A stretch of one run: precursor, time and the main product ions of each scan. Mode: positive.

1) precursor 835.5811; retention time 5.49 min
    301.1732[999]
    302.1761[160]
    579.3596[465]
    580.3638[191]
    581.3665[43]

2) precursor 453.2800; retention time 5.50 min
    109.0947[320]
    153.0582[256]
    159.1177[275]
    161.0618[365]
    165.0570[282]
    173.1341[282]
    174.0282[314]
    179.1432[282]
    198.0542[999]
    214.0858[301]
    232.0851[275]
    268.0980[250]
    270.0929[327]
    278.1999[359]
    279.1896[269]
    280.1958[269]
    303.2279[250]
    309.0819[256]
    312.1442[301]
    312.8620[282]
    320.1241[308]
    341.1961[250]
    354.1856[378]
    361.0727[269]
    370.9345[250]
    372.1974[333]
    373.1534[320]
    387.2129[256]
    391.2653[397]
    394.2472[263]
    404.2264[551]
    405.2323[480]
    413.2637[250]
    420.2510[263]
    433.1645[263]
    450.2850[500]

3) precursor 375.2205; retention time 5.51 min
    70.9515[356]
    121.0994[365]
    122.0958[434]
    153.0902[469]
    161.1313[391]
    169.1038[356]
    182.1446[382]
    188.1130[408]
    193.0394[339]
    195.1200[469]
    240.1096[408]
    250.2281[356]
    256.1183[417]
    263.1381[608]
    264.1371[426]
    269.1843[339]
    277.1237[330]
    277.2077[356]
    295.1621[859]
    303.1551[321]
    311.2236[356]
    313.1655[564]
    314.1835[399]
    315.1859[999]
    316.1882[374]
    321.2397[321]
    326.2425[399]
    342.2299[504]
    342.2631[339]
    343.0957[330]
    355.2520[347]
    357.2179[486]
    360.2827[330]
    373.1848[365]
    373.2303[530]
    373.2759[686]

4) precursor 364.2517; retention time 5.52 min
    127.1145[124]
    137.0679[124]
    153.1346[114]
    215.1064[86]
    224.2061[114]
    235.1236[120]
    241.1997[97]
    244.1241[198]
    245.1320[120]
    250.0740[103]
    265.0697[80]
    269.1453[90]
    271.1998[80]
    277.1416[93]
    278.2195[86]
    279.1920[122]
    289.1542[88]
    294.8851[80]
    295.2030[84]
    301.1780[227]
    307.1920[107]
    319.1929[88]
    324.6521[95]
    325.1830[93]
    325.9336[112]
    331.2532[101]
    347.2559[141]
    350.2033[103]
    350.2853[103]
    353.1258[82]
    361.2348[434]
    362.0569[90]
    362.1137[120]
    362.1785[80]
    362.2383[999]
    362.6934[103]

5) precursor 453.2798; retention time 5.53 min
    153.0435[406]
    165.1620[445]
    179.1034[445]
    186.0849[396]
    195.0023[396]
    198.0513[999]
    199.0515[791]
    208.0830[445]
    208.1777[435]
    209.0776[366]
    214.1763[455]
    219.1006[465]
    250.0865[465]
    253.1110[406]
    263.1223[366]
    278.2096[623]
    279.1859[604]
    293.1378[554]
    301.1832[376]
    310.2414[435]
    313.1791[485]
    317.2073[366]
    324.1789[435]
    325.1651[495]
    329.1394[396]
    335.1389[455]
    339.1992[505]
    367.1647[376]
    370.9002[396]
    372.2097[554]
    383.1779[366]
    384.0941[406]
    412.1791[495]
    450.0658[376]
    450.2894[752]
    451.2971[425]

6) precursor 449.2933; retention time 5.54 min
    137.0866[500]
    159.1103[572]
    168.0676[463]
    175.0697[718]
    177.1642[500]
    198.0528[853]
    199.0981[633]
    205.1591[475]
    218.0031[548]
    220.0828[828]
    239.1793[585]
    250.0110[524]
    256.2045[572]
    264.1403[536]
    277.2145[536]
    290.2043[524]
    301.1832[743]
    305.1512[572]
    310.2414[524]
    311.1360[536]
    318.1794[621]
    323.2442[585]
    333.1852[475]
    337.1605[475]
    345.2782[475]
    354.1933[597]
    363.7100[500]
    382.1968[731]
    403.1694[658]
    404.2266[999]
    414.2992[572]
    419.2604[560]
    427.6606[475]
    432.2705[548]
    433.0157[560]
    446.7818[548]

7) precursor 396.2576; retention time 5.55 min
    157.0308[191]
    163.1474[187]
    168.0559[782]
    170.0590[513]
    181.0825[187]
    198.0911[214]
    215.1209[187]
    216.1372[836]
    217.1421[439]
    227.1264[602]
    236.1017[191]
    242.2207[187]
    251.1199[218]
    265.1892[202]
    269.1843[210]
    295.1574[268]
    297.1999[245]
    317.2024[202]
    319.2167[319]
    329.2115[214]
    340.2813[222]
    340.6595[229]
    346.1292[229]
    350.3857[210]
    359.2211[187]
    361.2316[999]
    363.2415[225]
    364.1895[198]
    366.1898[253]
    375.1284[202]
    375.2034[295]
    383.2815[222]
    384.2031[229]
    393.2182[225]
    393.2609[222]
    394.2971[229]

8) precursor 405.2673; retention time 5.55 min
    91.0523[38]
    111.0765[40]
    131.0846[41]
    150.0493[41]
    159.1152[44]
    169.1607[53]
    173.0948[54]
    181.1012[50]
    194.0612[54]
    196.0932[52]
    201.0236[44]
    244.0704[36]
    276.2178[53]
    278.2459[38]
    292.9298[38]
    293.1342[42]
    293.2535[36]
    301.1723[35]
    302.1787[39]
    311.2377[36]
    333.1777[44]
    342.2226[46]
    345.2003[44]
    355.1219[58]
    364.1844[41]
    366.1393[40]
    381.7920[48]
    384.6674[42]
    396.2178[36]
    402.2785[43]
    403.2052[54]
    403.2451[46]
    403.2811[36]
    405.2613[999]

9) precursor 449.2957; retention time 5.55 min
    122.0980[612]
    134.0692[699]
    152.0478[662]
    154.0521[487]
    156.0745[512]
    168.0499[624]
    177.1032[512]
    188.1021[475]
    198.0519[562]
    208.0771[487]
    212.0899[662]
    215.0859[524]
    223.1523[475]
    250.1557[562]
    263.1319[649]
    271.8457[612]
    285.1540[537]
    324.2683[500]
    324.6591[612]
    325.0680[475]
    331.0341[699]
    337.1677[500]
    344.6828[674]
    347.2298[450]
    354.1924[562]
    365.2107[462]
    372.0815[512]
    380.9097[500]
    381.1913[612]
    386.2109[487]
    388.2319[587]
    403.1612[637]
    407.2156[524]
    419.2317[612]
    427.1460[462]
    447.2835[999]

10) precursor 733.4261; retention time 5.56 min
    131.0649[92]
    168.9356[117]
    189.1627[86]
    208.0858[90]
    238.1460[86]
    241.1037[96]
    255.1700[98]
    289.1769[538]
    290.1793[243]
    291.1713[92]
    292.1264[94]
    307.1828[130]
    329.1212[107]
    351.2468[96]
    359.1993[113]
    361.2336[999]
    362.2346[201]
    363.2477[174]
    364.2478[241]
    380.2496[126]
    384.1680[111]
    390.3013[98]
    394.3303[92]
    396.2490[624]
    397.2491[390]
    398.2522[247]
    399.2715[94]
    402.2226[90]
    405.2141[136]
    477.1555[109]
    482.1509[121]
    534.3495[98]
    551.3446[90]
    645.4529[109]
    671.3700[92]
    730.9096[88]

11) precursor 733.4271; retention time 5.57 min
    133.1006[61]
    179.0472[61]
    289.1761[444]
    290.1798[82]
    307.1883[285]
    308.1906[64]
    318.2073[68]
    327.1992[67]
    331.1424[61]
    332.1609[63]
    337.0943[65]
    351.1741[105]
    359.2178[102]
    361.2323[901]
    362.2382[142]
    363.2495[98]
    364.2445[87]
    364.2830[128]
    378.2648[101]
    380.2644[116]
    396.2497[999]
    397.2526[234]
    398.2649[251]
    400.2814[115]
    405.2254[343]
    406.2256[85]
    409.2902[64]
    411.2658[64]
    414.2613[111]
    418.2031[73]
    562.2350[65]
    616.8034[63]
    652.2866[76]
    730.8982[71]
    731.4229[65]
    731.8724[65]

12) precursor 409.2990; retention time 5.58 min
    122.0539[482]
    122.0979[589]
    123.0565[491]
    134.9994[392]
    181.1198[401]
    187.1042[384]
    216.1367[410]
    223.1283[339]
    234.0752[410]
    249.0643[419]
    253.1549[366]
    260.8444[348]
    263.1400[455]
    263.1639[401]
    272.1343[473]
    272.2000[375]
    281.1374[616]
    291.1541[375]
    317.2033[357]
    321.1360[384]
    322.2069[384]
    352.2847[526]
    354.1920[348]
    358.2679[357]
    359.2405[366]
    365.2484[384]
    369.2724[437]
    371.1615[446]
    380.2183[410]
    394.2681[723]
    394.2923[999]
    404.4167[410]
    406.2676[651]
    407.1741[348]
    407.2236[535]
    407.2734[794]

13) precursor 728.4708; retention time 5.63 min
    109.0966[203]
    123.1204[152]
    165.0567[135]
    167.1087[126]
    173.0945[143]
    179.1509[126]
    180.1887[123]
    199.1510[126]
    205.1610[121]
    217.1483[123]
    231.1821[119]
    245.1096[126]
    257.1478[143]
    289.1747[999]
    293.1736[181]
    294.1705[126]
    307.1811[251]
    308.2003[116]
    311.2336[143]
    325.2577[116]
    351.1830[191]
    354.2301[218]
    405.2226[500]
    452.2885[148]
    468.2147[126]
    478.1986[126]
    484.3136[155]
    502.3248[208]
    515.3326[203]
    533.3488[394]
    534.3440[208]
    567.3382[119]
    655.7523[121]
    663.3837[116]
    705.7787[119]
    715.3801[123]

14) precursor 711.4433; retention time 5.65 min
    171.0582[202]
    227.1149[185]
    236.2024[168]
    271.0650[168]
    293.2430[185]
    346.2214[176]
    371.2830[202]
    372.2715[168]
    379.2408[202]
    396.2499[210]
    399.1821[168]
    400.2647[328]
    404.2285[189]
    408.2039[193]
    412.2390[189]
    423.1607[168]
    448.9933[197]
    459.2445[185]
    471.2433[206]
    474.2596[210]
    492.3163[185]
    517.2976[181]
    520.3112[265]
    522.3492[206]
    538.3102[344]
    574.3336[239]
    598.3509[202]
    600.3357[189]
    651.4062[999]
    652.4044[239]
    653.3188[185]
    653.4033[214]
    666.0115[168]
    675.2065[193]
    702.6946[181]
    709.2987[176]

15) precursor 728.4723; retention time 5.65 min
    96.0941[222]
    110.1010[206]
    123.1139[222]
    139.1119[210]
    147.1150[230]
    163.0735[309]
    189.0202[222]
    192.0781[190]
    199.1091[186]
    199.1484[190]
    206.1635[198]
    217.1063[242]
    235.1697[194]
    269.1514[242]
    271.1633[202]
    279.1960[202]
    289.1770[999]
    295.1786[210]
    303.1721[194]
    305.2342[266]
    307.1873[785]
    311.1123[186]
    348.1944[194]
    353.2038[186]
    355.1365[194]
    396.2658[254]
    405.2248[714]
    405.2856[190]
    421.1882[214]
    423.2407[198]
    434.2708[341]
    456.3232[218]
    483.3066[765]
    515.3310[571]
    533.3360[404]
    715.4101[250]

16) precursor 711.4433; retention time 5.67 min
    159.0815[93]
    167.1112[78]
    185.1299[76]
    212.2634[88]
    214.1058[80]
    227.9613[93]
    228.1296[76]
    258.1988[102]
    301.1755[95]
    313.1184[76]
    317.0611[76]
    335.2182[87]
    363.2726[78]
    378.2334[156]
    380.2760[76]
    388.2075[109]
    411.2214[206]
    434.2662[87]
    448.2550[95]
    471.2458[137]
    472.2606[83]
    487.1405[85]
    490.3173[85]
    499.1081[76]
    517.2753[80]
    520.2977[87]
    521.3134[87]
    523.7415[81]
    538.3246[133]
    605.2999[85]
    651.4059[999]
    651.7775[87]
    652.4030[154]
    653.4366[145]
    662.3893[76]
    709.4188[85]

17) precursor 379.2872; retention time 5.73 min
    105.0670[162]
    135.0778[134]
    159.0796[134]
    169.0981[169]
    183.0774[218]
    185.1190[169]
    201.1641[127]
    203.9884[183]
    207.0729[137]
    210.0825[211]
    210.1979[169]
    236.0338[162]
    251.2706[141]
    263.1214[158]
    272.1535[193]
    281.1410[158]
    282.2412[155]
    282.8958[144]
    285.1129[127]
    291.1874[137]
    295.1644[165]
    302.1294[158]
    305.8076[148]
    317.2078[134]
    320.9963[127]
    333.2065[158]
    336.1369[148]
    339.1822[158]
    354.1352[141]
    359.1756[186]
    360.2887[239]
    361.2865[127]
    362.2526[141]
    376.2615[211]
    377.1693[155]
    377.2261[999]

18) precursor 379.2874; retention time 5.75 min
    122.0802[89]
    129.0785[99]
    133.1028[116]
    149.1264[99]
    155.0985[104]
    165.0849[89]
    173.0918[106]
    177.1002[97]
    237.1055[113]
    241.2088[99]
    257.1063[84]
    263.1701[125]
    264.1332[94]
    270.8616[116]
    271.2024[147]
    277.2123[99]
    282.2401[210]
    285.2241[87]
    301.1687[198]
    301.2378[94]
    313.1819[106]
    316.1688[128]
    318.2070[179]
    319.1521[106]
    327.2331[92]
    333.1719[121]
    339.1960[159]
    339.9099[87]
    345.2620[89]
    347.0474[106]
    352.1830[97]
    359.0666[106]
    360.2934[181]
    363.2917[101]
    363.3448[123]
    377.2268[999]

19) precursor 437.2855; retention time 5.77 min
    118.0698[545]
    145.0882[363]
    151.0726[381]
    164.0690[735]
    169.0365[409]
    186.0631[363]
    225.1846[454]
    227.9948[363]
    233.0808[454]
    233.1081[363]
    244.1388[490]
    269.1517[399]
    271.2291[399]
    282.9267[436]
    293.1206[381]
    310.1431[381]
    326.3180[354]
    339.1844[354]
    339.7051[363]
    354.1624[399]
    358.3134[390]
    366.1584[381]
    379.1172[418]
    388.2263[535]
    389.2232[772]
    395.2319[436]
    396.6815[563]
    402.2568[463]
    403.1812[372]
    403.2571[481]
    414.1369[463]
    434.2257[372]
    434.2600[454]
    434.3086[390]
    435.2117[590]
    435.2749[999]

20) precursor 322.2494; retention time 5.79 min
    105.0664[422]
    137.0632[402]
    143.0790[443]
    149.0927[391]
    151.1069[371]
    156.0297[443]
    163.1473[535]
    175.1486[432]
    187.0717[391]
    193.0560[474]
    199.1331[402]
    201.1167[422]
    205.1248[402]
    207.0649[360]
    219.2125[381]
    227.0491[515]
    231.2097[412]
    239.2038[371]
    277.2147[999]
    281.0217[360]
    281.1885[505]
    281.2419[453]
    282.8799[360]
    305.2245[494]
    319.2096[391]
    320.2197[453]
    320.2554[834]

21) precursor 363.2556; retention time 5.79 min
    136.0791[64]
    147.0726[54]
    150.1442[54]
    165.0185[56]
    173.0448[55]
    219.0973[123]
    238.1273[47]
    241.1065[47]
    243.1412[50]
    267.0922[63]
    272.8077[76]
    274.8992[55]
    277.2206[50]
    278.2089[142]
    279.1593[52]
    282.9900[50]
    283.2177[55]
    286.3089[117]
    296.1300[58]
    296.1676[59]
    297.1801[50]
    304.8448[59]
    313.2137[55]
    315.1943[68]
    325.0569[49]
    331.1351[51]
    332.1572[67]
    332.2225[54]
    335.4007[58]
    337.8839[60]
    339.2353[50]
    341.9387[73]
    347.2293[68]
    347.3072[51]
    361.1937[72]
    361.2334[999]

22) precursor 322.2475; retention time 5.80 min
    103.0542[632]
    123.1138[708]
    133.1005[531]
    136.1163[468]
    136.9885[670]
    137.0560[481]
    139.0672[544]
    139.1447[595]
    140.9914[531]
    143.0883[544]
    146.1063[481]
    151.1140[531]
    163.1217[481]
    175.1510[468]
    199.1090[620]
    199.1301[506]
    201.0036[582]
    207.1305[493]
    211.0821[607]
    231.2155[784]
    258.8679[557]
    261.1208[632]
    269.1024[595]
    275.1203[595]
    275.2038[506]
    277.2194[582]
    277.2538[632]
    281.1915[557]
    281.2383[569]
    285.2209[557]
    291.2490[620]
    297.1892[506]
    303.2275[481]
    305.2006[999]
    305.2549[569]
    306.2468[645]

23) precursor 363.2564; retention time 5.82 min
    111.0868[80]
    125.0938[96]
    131.1650[107]
    131.9572[82]
    145.0928[84]
    154.0321[94]
    164.0203[101]
    179.0338[82]
    188.0800[109]
    208.1429[90]
    212.2316[88]
    226.9378[86]
    238.1365[80]
    245.1876[90]
    249.1647[103]
    261.1594[80]
    263.1573[76]
    278.2059[262]
    285.0663[107]
    294.1570[76]
    294.9666[99]
    298.0751[80]
    302.1748[92]
    303.1651[80]
    316.0168[90]
    317.1713[90]
    317.2040[78]
    320.0952[84]
    327.2855[109]
    331.2618[99]
    346.1435[78]
    348.2854[88]
    349.1382[92]
    353.0316[105]
    360.2276[97]
    361.2338[999]

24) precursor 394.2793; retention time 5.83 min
    94.0564[63]
    111.1191[68]
    122.0913[60]
    135.9677[68]
    143.1359[58]
    149.1338[76]
    153.1195[83]
    163.1446[72]
    167.9976[60]
    181.0822[59]
    191.0092[62]
    197.1200[59]
    200.1338[58]
    204.1435[64]
    209.1837[67]
    216.1368[191]
    217.1439[175]
    219.1350[84]
    220.1355[62]
    225.1431[98]
    232.1303[66]
    247.2551[60]
    269.1707[74]
    283.1836[82]
    293.9966[63]
    295.1870[999]
    317.2076[201]
    318.2072[67]
    319.1928[70]
    341.3133[103]
    342.2994[58]
    353.1785[59]
    379.2778[204]
    385.1902[59]
    392.2084[91]
    392.3020[70]

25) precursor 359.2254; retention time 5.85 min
    105.0682[203]
    108.1238[221]
    109.0983[536]
    112.0749[229]
    137.1278[195]
    141.1237[290]
    149.1279[251]
    151.1678[221]
    153.1224[195]
    167.1429[225]
    176.0080[190]
    182.1509[355]
    187.1667[186]
    190.0119[199]
    205.0304[199]
    208.0107[199]
    215.1760[199]
    216.1366[285]
    245.1065[195]
    247.1361[190]
    247.2462[290]
    263.1309[212]
    265.2470[999]
    266.2490[216]
    272.7188[221]
    279.0395[212]
    279.1893[324]
    280.1943[285]
    281.2275[186]
    281.2580[208]
    317.1759[221]
    327.7356[203]
    339.2844[298]
    340.2843[285]
    357.2076[567]
    357.2883[242]

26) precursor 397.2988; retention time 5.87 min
    97.1130[73]
    98.0312[77]
    106.1090[73]
    113.0164[101]
    121.0727[74]
    123.1158[71]
    129.9912[73]
    139.0716[71]
    161.1295[82]
    177.0867[70]
    189.1669[122]
    191.1932[83]
    204.1504[77]
    225.1411[196]
    226.1492[107]
    237.1204[80]
    255.1542[114]
    263.1180[77]
    266.1778[85]
    267.1724[89]
    278.2100[120]
    283.1857[120]
    295.1858[999]
    296.1909[108]
    297.1940[143]
    312.0869[74]
    317.2080[998]
    318.2137[138]
    321.2459[119]
    337.2090[73]
    348.6579[71]
    351.2399[74]
    363.2491[174]
    379.2897[147]
    381.7362[88]
    395.1738[80]

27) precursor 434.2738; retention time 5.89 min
    89.0596[81]
    105.0704[68]
    127.1054[76]
    165.1260[49]
    166.0891[62]
    179.0659[54]
    179.9058[54]
    181.1252[60]
    185.0761[49]
    187.1179[57]
    190.0094[65]
    198.0742[72]
    200.0032[71]
    235.0996[50]
    237.1579[58]
    245.0008[56]
    249.1586[60]
    279.1928[75]
    293.1817[49]
    293.9900[47]
    307.1812[53]
    333.2029[47]
    339.1585[61]
    345.1410[49]
    351.1854[33]
    363.1673[90]
    367.2101[49]
    375.2554[60]
    388.2519[53]
    391.2060[71]
    401.2371[49]
    404.1527[58]
    419.2151[60]
    432.2261[999]
    434.2676[688]

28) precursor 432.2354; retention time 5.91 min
    105.0664[448]
    121.1039[438]
    143.0672[448]
    144.0783[550]
    149.1049[418]
    158.9672[520]
    164.0512[459]
    214.0743[469]
    244.9918[500]
    253.1775[530]
    257.1133[428]
    260.1637[509]
    263.9042[530]
    276.1419[652]
    277.3139[540]
    292.1674[428]
    302.1062[509]
    331.7734[642]
    355.1183[459]
    365.2147[540]
    375.1652[479]
    389.1221[448]
    389.2406[428]
    391.1513[581]
    393.2580[469]
    394.1645[428]
    395.3587[479]
    396.1467[469]
    406.2605[469]
    410.7378[479]
    417.1764[469]
    429.1823[530]
    429.2550[469]
    429.3221[999]
    430.2504[479]
    430.3207[958]

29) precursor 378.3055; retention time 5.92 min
    107.0526[82]
    121.0710[78]
    124.9984[89]
    143.0891[63]
    147.9891[67]
    150.0982[74]
    152.1068[70]
    157.1032[79]
    167.0345[63]
    170.1252[97]
    175.1157[74]
    176.0005[63]
    176.1220[87]
    190.0097[65]
    213.2045[87]
    238.1756[78]
    240.1932[193]
    242.0164[92]
    251.2146[76]
    269.2106[78]
    273.1882[63]
    274.9063[76]
    284.7174[76]
    291.1952[135]
    292.2054[84]
    293.0185[89]
    300.1617[70]
    301.1789[89]
    308.0403[70]
    335.0588[98]
    344.2531[122]
    357.0450[70]
    360.2890[999]
    361.2948[277]
    362.2993[78]
    376.2155[90]

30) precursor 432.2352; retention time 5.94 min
    137.0956[824]
    141.0526[841]
    146.1086[911]
    149.1289[754]
    155.0651[946]
    156.0394[964]
    173.2098[894]
    191.1028[859]
    192.0752[841]
    195.1159[876]
    206.0720[894]
    209.1635[771]
    220.9276[788]
    236.1412[736]
    240.9025[911]
    257.1159[806]
    262.8636[964]
    266.1978[806]
    280.0878[841]
    294.9392[824]
    330.1361[841]
    331.2074[806]
    343.1727[788]
    346.2286[911]
    353.2635[999]
    357.2136[806]
    361.2424[771]
    363.1386[806]
    367.2155[806]
    375.1703[911]
    391.2135[754]
    392.3087[911]
    396.2544[929]
    397.7400[911]
    399.2259[841]
    430.2815[964]

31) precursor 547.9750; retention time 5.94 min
    53.0292[112]
    86.0076[132]
    112.0210[229]
    122.9791[88]
    124.9803[108]
    143.0633[999]
    145.0566[156]
    152.0002[174]
    153.0136[101]
    174.1068[132]
    174.1383[139]
    177.1162[86]
    187.9775[273]
    189.9742[524]
    193.0834[92]
    193.9694[95]
    229.1289[88]
    231.0732[112]
    262.1638[88]
    263.1347[88]
    279.1958[97]
    295.1717[92]
    335.1638[90]
    357.2437[86]
    363.2691[97]
    380.1443[86]
    400.2844[125]
    405.9128[108]
    415.1292[88]
    436.9480[99]
    438.0490[112]
    520.2767[90]
    545.8011[88]
    545.9681[759]
    546.3034[90]
    546.3347[125]

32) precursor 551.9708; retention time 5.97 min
    112.0206[375]
    125.0581[90]
    129.0989[78]
    140.0500[108]
    143.0633[848]
    144.0666[213]
    145.0614[78]
    145.0903[90]
    152.0041[76]
    152.9988[90]
    153.9974[85]
    155.9977[83]
    161.0565[87]
    172.9452[147]
    174.9455[123]
    177.0817[90]
    187.9774[135]
    188.9818[101]
    189.9760[158]
    190.9811[128]
    191.9720[599]
    193.9674[80]
    221.1139[88]
    233.0894[78]
    284.9653[82]
    309.2389[92]
    318.1324[87]
    406.9057[102]
    407.9027[128]
    410.8941[101]
    411.8872[92]
    438.9467[83]
    440.9404[78]
    533.2155[113]
    548.9681[390]
    549.9591[999]

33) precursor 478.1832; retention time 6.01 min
    109.0988[48]
    112.0224[63]
    127.1100[48]
    135.0943[52]
    158.9746[55]
    165.1210[50]
    168.1088[45]
    172.0959[45]
    174.0676[45]
    197.0643[42]
    222.1099[45]
    225.0382[43]
    233.1628[43]
    235.1027[44]
    235.1687[42]
    281.1418[42]
    314.8224[47]
    315.1686[46]
    317.1078[44]
    325.1613[48]
    339.9252[47]
    347.2149[47]
    348.2987[66]
    365.1497[42]
    365.2182[44]
    372.2504[45]
    396.2296[58]
    412.7730[48]
    413.1775[51]
    426.2565[45]
    442.3340[46]
    454.1706[53]
    459.2828[44]
    475.2609[51]
    476.1763[999]
    476.2742[74]

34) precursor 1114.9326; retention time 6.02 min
    189.1244[42]
    211.1489[42]
    279.1996[45]
    334.1047[58]
    361.3866[44]
    436.0406[89]
    460.0250[50]
    461.7264[54]
    494.0027[102]
    494.9997[43]
    495.9958[226]
    497.0049[73]
    497.9919[70]
    500.9823[43]
    529.9824[106]
    530.9838[76]
    531.9731[410]
    532.9660[79]
    533.9705[201]
    534.9679[75]
    535.9753[153]
    537.5518[48]
    565.9520[442]
    566.9578[147]
    567.9496[966]
    568.9526[524]
    569.9450[999]
    570.9479[277]
    571.9406[538]
    572.9443[69]
    573.9386[76]
    574.1720[43]
    574.9162[45]
    575.9673[46]
    713.1647[43]
    926.9741[43]

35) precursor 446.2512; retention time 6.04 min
    107.0504[158]
    112.9934[144]
    135.0781[130]
    136.0742[275]
    153.0925[136]
    166.0865[156]
    169.1166[127]
    171.0478[125]
    187.0852[116]
    195.1328[127]
    207.1049[122]
    207.1721[119]
    210.1138[362]
    221.1260[158]
    225.1934[119]
    280.1913[127]
    306.1669[125]
    310.0833[116]
    311.2550[153]
    321.2823[122]
    333.8535[142]
    362.1474[142]
    370.2446[142]
    372.2464[125]
    383.1505[122]
    401.1553[136]
    412.2513[150]
    414.2310[119]
    416.2776[999]
    417.2785[192]
    419.2925[125]
    420.1447[173]
    433.2513[119]
    435.0677[119]
    444.2751[388]
    444.6768[147]

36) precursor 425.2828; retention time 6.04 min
    106.0724[143]
    133.0662[156]
    133.0966[129]
    134.1013[162]
    135.1081[120]
    143.1479[129]
    166.0865[129]
    170.0549[215]
    171.0712[173]
    181.1252[123]
    196.0866[487]
    197.0706[467]
    198.0729[239]
    199.0694[221]
    205.1617[176]
    206.0721[153]
    207.1736[138]
    210.9232[147]
    214.1006[159]
    270.1189[132]
    279.2093[162]
    299.0658[123]
    335.1859[147]
    339.3161[156]
    343.2245[132]
    356.2553[176]
    375.2168[132]
    387.2440[138]
    388.2551[123]
    392.2373[999]
    393.2395[239]
    394.2319[197]
    395.2373[153]
    396.2809[135]
    423.1691[126]
    423.2297[463]

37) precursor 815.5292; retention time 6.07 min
    60.0261[528]
    108.0555[756]
    166.0889[613]
    182.1255[556]
    233.0074[999]
    251.1037[599]
    269.9910[542]
    274.2296[571]
    279.1825[514]
    283.1070[556]
    292.2450[542]
    327.8329[628]
    339.2351[613]
    349.1604[828]
    353.1587[585]
    367.2134[514]
    374.1762[585]
    396.2369[599]
    401.2711[642]
    423.2587[542]
    426.2942[656]
    446.2372[899]
    447.2403[656]
    449.2982[756]
    453.2457[542]
    462.1449[571]
    476.1900[785]
    477.3547[742]
    528.2013[542]
    637.2861[613]
    670.1163[713]
    675.3922[542]
    754.3823[613]
    762.5111[699]
    812.5569[771]
    813.4631[785]

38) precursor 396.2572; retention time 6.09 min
    109.1028[197]
    129.0491[225]
    132.0669[261]
    141.0917[220]
    144.1473[202]
    159.1602[243]
    193.1193[247]
    207.1703[215]
    237.0596[298]
    252.0413[225]
    267.1503[197]
    279.1326[215]
    289.1502[197]
    297.1960[293]
    302.1747[211]
    304.8794[234]
    310.1216[225]
    311.1670[197]
    317.2079[577]
    318.2150[321]
    321.2606[202]
    322.2710[215]
    333.1740[197]
    358.2073[206]
    359.2148[999]
    360.2238[202]
    363.2045[284]
    377.2007[289]
    377.2742[279]
    379.2452[206]
    381.0956[234]
    393.2268[399]
    393.3856[197]
    394.1281[202]
    394.2070[646]

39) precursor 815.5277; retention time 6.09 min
    162.1014[279]
    178.0896[356]
    190.1300[328]
    214.1234[335]
    237.1393[370]
    265.1208[251]
    295.2195[286]
    308.0152[265]
    327.0406[251]
    329.0990[279]
    373.1567[314]
    377.0809[328]
    381.2549[300]
    396.2449[286]
    400.2764[321]
    402.1661[307]
    407.2632[286]
    410.2248[265]
    441.2373[468]
    446.2405[999]
    447.2508[258]
    449.2461[594]
    461.2511[265]
    533.2726[272]
    555.2435[279]
    568.1777[258]
    597.3400[328]
    626.1359[300]
    685.3757[335]
    689.3780[321]
    759.0417[307]
    798.4819[293]
    799.3680[265]
    800.3925[286]
    801.3613[265]
    813.4813[419]

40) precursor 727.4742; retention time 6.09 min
    183.1127[589]
    193.0834[520]
    248.2042[602]
    249.1144[493]
    255.1728[520]
    259.1305[766]
    270.9778[575]
    301.1653[999]
    331.1820[520]
    357.1985[753]
    363.2197[602]
    383.3018[589]
    397.2485[479]
    400.2963[547]
    401.2406[657]
    415.2022[479]
    419.2351[534]
    434.2913[520]
    435.1213[739]
    446.1802[561]
    447.2656[712]
    453.2076[506]
    455.2564[547]
    462.3204[602]
    463.0011[575]
    530.0235[589]
    539.7822[712]
    558.4326[630]
    569.3406[506]
    594.1338[575]
    601.3013[589]
    645.8514[520]
    671.2142[602]
    680.0971[493]
    706.1649[657]
    723.5124[876]

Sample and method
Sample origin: Cyanobacteria
Mass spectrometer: maXis
Preparation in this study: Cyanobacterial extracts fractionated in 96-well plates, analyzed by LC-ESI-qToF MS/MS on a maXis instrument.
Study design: A library of chromatographic fractions from cyanobacteria collections was profiled by LC-MS/MS for molecular networking and natural product discovery. Runs are plate-well fractions plus DMSO and solvent blanks; no treatment comparison is designed.
Method: LC-ESI-qToF MS/MS, maXis
Study: Cyanobacteria
Repository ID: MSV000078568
